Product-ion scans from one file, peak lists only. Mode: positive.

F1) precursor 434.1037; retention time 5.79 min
190.0432   100 | 191.0464   24 | 192.0488   16 | 233.0854   11 | 416.0922   5 | 391.0603   4

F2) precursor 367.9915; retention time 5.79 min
288.0889   100 | 96.9215   64 | 289.0852   25 | 101.0595   23 | 271.0622   7 | 365.9264   5

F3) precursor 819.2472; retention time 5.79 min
262.0640   100 | 410.1272   67 | 411.1300   14 | 263.0669   11

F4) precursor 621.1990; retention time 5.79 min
407.1063   100 | 507.2063   53 | 408.1094   28 | 409.1037   27 | 508.2093   20 | 101.1062   19 | 509.2042   17 | 367.0753   12

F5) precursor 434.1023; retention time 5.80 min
190.0432   100 | 191.0465   27 | 192.0457   13 | 233.0854   11 | 202.0241   5 | 416.0919   4 | 234.0884   4

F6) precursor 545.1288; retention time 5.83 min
222.0505   100 | 500.0695   31 | 223.0571   17 | 357.0379   16 | 359.0351   16 | 499.0750   11 | 358.0409   8 | 501.0723   8 | 204.0400   6 | 502.0675   4

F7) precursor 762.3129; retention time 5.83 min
383.1593   100 | 380.1598   70 | 384.1627   22 | 335.1020   21 | 381.1629   15 | 336.1053   4

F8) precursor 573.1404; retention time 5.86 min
303.0524   100 | 329.0318   20 | 438.0957   17 | 304.0556   14 | 301.0547   11 | 302.0577   10

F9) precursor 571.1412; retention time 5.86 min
301.0545   100 | 303.0523   74 | 327.0339   19 | 436.0978   17 | 329.0246   14 | 438.0958   13 | 302.0577   13

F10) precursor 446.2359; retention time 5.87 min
293.1535   100 | 373.1466   71 | 265.1222   57 | 264.1145   29 | 294.1570   21 | 374.1501   17 | 237.0911   15 | 266.1256   11 | 366.2428   5 | 265.1572   5

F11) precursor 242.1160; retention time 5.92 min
227.0926   100 | 188.0816   42 | 202.0973   16 | 228.0958   11 | 200.0891   7 | 212.1055   5 | 189.0852   4

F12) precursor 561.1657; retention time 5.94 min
475.1286   100 | 546.1415   76 | 294.0751   73 | 274.9096   66 | 112.8954   56 | 441.1442   54 | 144.9271   50 | 290.8833   47 | 266.0800   46 | 128.9531   46 | 96.9222   37 | 282.1131   31 | 190.9111   23 | 545.1342   20 | 557.2778   18 | 517.1393   16 | 486.7527   15 | 547.1408   15 | 236.9324   14 | 168.0869   13 | 111.8629   12 | 168.0319   12 | 235.2438   12 | 123.9665   12 | 114.8928   7 | 306.9071   6 | 410.8857   5 | 306.9586   5

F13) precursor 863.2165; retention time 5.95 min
443.1024   100 | 444.1053   22

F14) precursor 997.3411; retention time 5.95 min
861.3656   100 | 862.3693   52 | 863.3712   9

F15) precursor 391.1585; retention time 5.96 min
317.0658   100 | 319.0819   25 | 318.0784   22 | 290.0552   10 | 320.0853   6 | 100.1121   5

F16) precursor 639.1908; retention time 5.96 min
503.2154   100 | 504.2185   33 | 158.9638   18 | 331.1523   7

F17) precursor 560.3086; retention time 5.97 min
84.0805   100 | 350.1715   64 | 351.1744   13 | 85.0816   6

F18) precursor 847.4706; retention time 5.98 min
397.2333   100 | 451.2438   52 | 398.2361   22 | 452.2469   13 | 352.1758   5

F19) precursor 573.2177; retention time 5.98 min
406.1594   100 | 555.2067   40 | 407.1626   20 | 360.2162   14 | 511.2436   12 | 556.2100   12 | 399.2249   8 | 529.2283   7 | 450.1488   5

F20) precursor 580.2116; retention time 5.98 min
238.0855   100 | 522.1579   42 | 523.1607   14 | 239.0888   14

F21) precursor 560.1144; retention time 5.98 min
238.0855   100 | 327.0993   33 | 311.1254   26 | 450.0253   23 | 306.1620   22 | 229.8464   22 | 158.9633   21 | 84.0196   20 | 165.0707   15 | 553.1292   12 | 410.2809   12 | 86.0274   12 | 114.9416   12 | 111.0882   11 | 140.1402   11 | 415.7289   11

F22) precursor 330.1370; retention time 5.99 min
272.0761   100 | 328.1403   68 | 271.0827   44 | 84.0810   23 | 273.0797   16 | 270.0752   10 | 298.0918   7 | 85.0802   5

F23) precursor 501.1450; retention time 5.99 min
365.1045   100 | 144.9270   50 | 128.9530   41 | 190.9114   32 | 367.0919   20 | 327.0992   20 | 299.0606   18 | 311.1245   11 | 133.0855   6 | 497.8612   6 | 211.9687   5 | 265.9758   5 | 112.8957   5 | 89.0596   4 | 273.0226   4 | 343.1299   4

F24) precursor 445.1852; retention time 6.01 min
354.1102   100 | 355.1136   19 | 311.1255   19 | 174.9374   17 | 327.0993   6 | 339.0868   5

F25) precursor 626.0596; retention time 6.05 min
554.9852   100 | 359.1376   58 | 464.1856   41 | 429.0884   29 | 556.9828   28 | 555.9880   23 | 393.1123   18 | 428.0810   18 | 361.1350   13 | 98.0599   12 | 401.9973   11 | 360.1406   11 | 465.1887   9 | 431.0862   7 | 430.0850   7 | 499.1543   6 | 346.1300   6 | 288.0644   5 | 275.0564   4

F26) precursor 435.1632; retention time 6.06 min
229.0603   100 | 216.1776   56 | 217.1808   44 | 390.1050   35 | 218.1813   30 | 277.1839   21 | 230.0635   14 | 276.1808   13 | 219.1964   13 | 278.1767   12 | 370.0991   8 | 86.9816   7 | 391.1085   7 | 218.1933   6 | 220.1888   5 | 231.0657   4

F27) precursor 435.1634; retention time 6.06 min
229.0603   100 | 390.1052   34 | 230.0636   13 | 370.0990   8 | 391.1083   7

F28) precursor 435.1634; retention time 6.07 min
229.0572   100 | 216.1776   76 | 217.1808   56 | 218.1813   32 | 390.1051   31 | 277.1838   26 | 219.1964   19 | 276.1808   19 | 278.1801   15 | 230.0635   14 | 218.1934   10 | 220.1932   8 | 370.0984   7 | 391.1083   7 | 184.2055   4

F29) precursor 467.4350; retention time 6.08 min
294.0055   100 | 202.9634   81 | 292.0077   60 | 200.9655   54 | 293.0108   14 | 295.0136   7 | 201.9689   6

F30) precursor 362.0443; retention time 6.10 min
347.0195   100 | 348.0222   15 | 346.0246   14

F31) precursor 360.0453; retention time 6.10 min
345.0217   100 | 347.0195   77 | 346.0245   15

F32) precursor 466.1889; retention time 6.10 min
292.0075   100 | 200.9655   81 | 294.0055   43 | 202.9634   33 | 293.0206   7 | 212.1067   5

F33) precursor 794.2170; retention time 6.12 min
381.1008   100 | 399.1113   41 | 382.1038   20 | 396.1118   19 | 162.0534   9 | 400.1143   9 | 204.0877   6 | 397.1147   4

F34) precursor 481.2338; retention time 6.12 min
479.2441   100 | 424.1758   5 | 422.1869   5

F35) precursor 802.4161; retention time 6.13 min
292.1189   100 | 547.2668   32 | 266.1397   25 | 282.1346   19 | 293.1282   17 | 548.2698   11 | 529.2567   6

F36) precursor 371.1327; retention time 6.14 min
292.2142   100 | 277.1908   98 | 250.1676   20 | 207.1254   16 | 291.2066   11 | 208.1372   11 | 293.2178   10 | 278.1944   9 | 98.0965   8 | 264.1832   7 | 249.1598   5 | 86.0966   5

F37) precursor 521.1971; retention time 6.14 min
503.1856   100 | 261.1019   56 | 504.1888   39 | 283.1227   14 | 397.1565   10 | 378.1231   10 | 262.1057   9 | 505.1942   9 | 259.0863   7 | 414.1591   6 | 398.1618   5

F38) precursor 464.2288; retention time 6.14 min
292.0074   100 | 200.9653   79 | 190.9115   24 | 171.1377   9 | 461.3039   7 | 96.9251   6 | 422.1274   6 | 192.9095   6 | 107.9666   4

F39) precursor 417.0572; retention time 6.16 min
212.0940   100 | 204.9621   19 | 213.0994   18 | 214.1085   12 | 222.9726   9 | 197.0730   7 | 211.0863   7

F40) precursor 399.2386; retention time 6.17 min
354.1805   100 | 357.1466   83 | 178.1222   39 | 161.0957   25 | 355.1837   24 | 177.0652   13 | 80.9476   12 | 358.1488   12 | 178.2276   12 | 112.8954   12 | 158.9635   8 | 128.9531   6 | 329.2426   5 | 347.2512   4 | 304.2069   4 | 109.1007   4

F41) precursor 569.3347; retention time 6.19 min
524.2765   100 | 525.2792   40 | 393.1670   7 | 526.2830   6 | 506.2669   4

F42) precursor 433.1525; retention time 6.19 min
387.1918   100 | 331.1295   89 | 158.9636   23 | 388.1952   21 | 377.0902   19 | 332.1329   14 | 321.0277   8 | 117.0108   6

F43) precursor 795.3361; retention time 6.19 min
659.3610   100 | 660.3645   38 | 603.2985   27 | 585.2884   26 | 586.2916   11 | 641.3516   10 | 604.3025   9 | 642.3541   5 | 661.3677   5

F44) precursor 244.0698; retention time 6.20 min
242.0620   100 | 164.0165   9 | 106.0652   5 | 150.0009   5

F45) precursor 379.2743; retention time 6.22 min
219.1742   100 | 161.1054   32 | 107.9668   15 | 220.1776   13 | 323.2117   9 | 337.1784   6

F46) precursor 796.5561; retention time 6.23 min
733.4856   100 | 373.2364   55 | 734.4893   49 | 715.4756   42 | 391.2469   33 | 387.2108   20 | 716.4788   19 | 455.3145   14 | 225.1479   13 | 374.2397   13 | 473.3252   12 | 355.2260   12 | 431.2391   11 | 325.2365   9 | 735.4929   8 | 697.4656   7 | 392.2502   7 | 183.1374   6 | 399.2882   6 | 491.3356   6 | 388.2137   5 | 443.2783   5 | 307.2261   5 | 207.1376   5 | 237.1790   4 | 456.3179   4

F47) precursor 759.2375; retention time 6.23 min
238.0857   100 | 239.0927   14

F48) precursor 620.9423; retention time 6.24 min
494.0370   100 | 354.0204   70 | 495.0397   26 | 341.0127   24 | 355.0185   10 | 493.0296   8 | 367.1331   7 | 496.0358   7

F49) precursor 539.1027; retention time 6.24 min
460.1172   100 | 503.1260   98 | 462.1147   45 | 504.1314   39 | 505.1247   24 | 461.1201   22 | 424.1407   11 | 242.0814   9 | 429.0988   5 | 507.0764   5 | 506.1312   5 | 509.0739   4

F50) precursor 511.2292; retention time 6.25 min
128.1067   100 | 509.4308   33 | 129.1078   20

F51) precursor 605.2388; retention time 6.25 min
547.1853   100 | 548.1885   37 | 549.1915   6
